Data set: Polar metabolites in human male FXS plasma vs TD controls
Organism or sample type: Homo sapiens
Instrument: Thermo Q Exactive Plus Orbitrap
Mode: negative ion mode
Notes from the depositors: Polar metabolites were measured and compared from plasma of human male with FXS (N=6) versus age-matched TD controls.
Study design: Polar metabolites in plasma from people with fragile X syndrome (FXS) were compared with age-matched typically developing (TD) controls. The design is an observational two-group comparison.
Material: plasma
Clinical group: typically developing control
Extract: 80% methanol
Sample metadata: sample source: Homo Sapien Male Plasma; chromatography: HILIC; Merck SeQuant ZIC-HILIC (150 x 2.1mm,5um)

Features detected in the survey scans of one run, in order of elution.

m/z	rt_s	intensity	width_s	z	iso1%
153.066	311	6.5e4	7	-	-
123.901	313	8.0e4	19	-	-
164.034	313	6.8e4	9	-	-
149.994	314	7.4e4	27	-	-
144.045	315	1.2e5	20	-	-
126.027	315	7.0e4	36	-	-
107.024	317	6.3e5	23	-	-
160.051	317	4.3e5	23	-	-
213.089	317	4.3e5	27	-	-
184.062	317	3.8e5	23	-	-
116.024	317	3.5e5	23	-	-
158.046	317	3.4e5	24	-	-
89.013	317	3.0e5	24	-	-
76.003	317	2.9e5	4	-	-
119.060	317	2.8e5	30	-	-
94.003	317	2.6e5	4	-	-
174.066	317	2.6e5	23	-	-
161.082	317	2.5e5	30	-	-
89.050	317	2.0e5	10	-	-
107.036	317	2.0e5	6	-	-
204.088	317	1.9e5	30	-	-
115.014	317	1.7e5	4	-	-
104.024	317	1.6e5	6	-	-
172.070	317	1.3e5	21	-	-
151.061	317	1.3e5	17	-	-
97.003	317	1.2e5	4	-	-
172.051	317	1.2e5	21	-	-
176.082	317	1.2e5	11	-	-
218.068	317	1.1e5	30	-	-
115.050	317	1.1e5	23	-	-
123.030	317	9.7e4	6	-	-
121.003	317	9.6e4	16	-	-
79.029	317	9.0e4	10	-	-
187.073	317	8.8e4	9	-	-
165.041	317	8.4e4	27	-	-
137.071	317	8.3e4	29	-	-
175.025	317	7.6e4	9	-	-
162.041	317	7.4e4	10	-	-
187.098	317	7.3e4	31	-	-
168.041	317	7.1e4	7	-	-
139.014	317	7.0e4	10	-	-
160.070	317	6.8e4	9	-	-
89.026	318	3.3e5	9	-	-
183.067	318	3.1e5	30	-	-
188.093	318	1.3e5	13	-	-
201.089	318	1.1e5	10	-	-
257.116	318	1.0e5	7	-	-
190.061	318	9.7e4	9	-	-
234.099	318	8.7e4	4	-	-
168.049	318	7.7e4	11	-	-
270.111	318	6.8e4	6	-	-
181.051	318	6.7e4	13	-	-
239.068	318	6.6e4	4	-	-
155.045	318	6.5e4	10	-	-
139.003	318	6.5e4	13	-	-
209.948	320	2.5e5	9	-	-
142.086	320	1.3e5	16	-	-
94.976	320	1.1e5	9	-	-
236.953	320	7.8e4	13	-	-
295.921	320	7.0e4	21	-	-
138.055	320	6.7e4	10	-	-
235.953	321	7.0e5	19	-	-
215.064	321	6.8e4	9	-	-
391.909	322	1.5e5	20	-	-
314.931	324	1.1e5	21	-	-
315.928	324	8.9e4	21	-	-
244.032	324	8.6e4	9	-	-
123.901	325	8.3e4	16	-	-
154.086	325	7.6e4	64	-	-
182.039	327	2.6e5	17	-	-
122.071	327	2.4e5	21	-	-
243.100	327	2.1e5	3	-	-
199.062	327	1.8e5	27	-	-
100.003	327	1.4e5	36	-	-
121.059	327	9.3e4	14	-	-
219.088	327	8.6e4	9	-	-
242.068	327	8.1e4	6	-	-
89.036	328	7.4e4	50	-	-
166.061	330	2.7e5	30	-	-
213.012	330	1.2e5	10	-	-
197.058	330	7.8e4	13	-	-
141.030	330	7.6e4	6	-	-
184.097	331	1.2e5	16	-	-
141.066	331	1.1e5	29	-	-
152.009	331	9.0e4	14	-	-
615.103	331	7.4e4	19	1	30
569.134	332	1.4e5	11	1	30
411.057	332	1.2e5	14	-	-
180.028	332	8.6e4	10	-	-
119.024	334	4.3e5	24	-	-
133.040	334	4.0e5	29	-	-
156.056	334	3.0e5	14	-	-
200.094	334	2.9e5	29	-	-
169.051	334	2.2e5	26	-	-
128.029	334	2.2e5	7	-	-
147.030	334	2.2e5	33	-	-
158.035	334	2.1e5	27	-	-
155.035	334	2.0e5	29	-	-
140.045	334	1.9e5	13	-	-
205.072	334	1.9e5	7	-	-
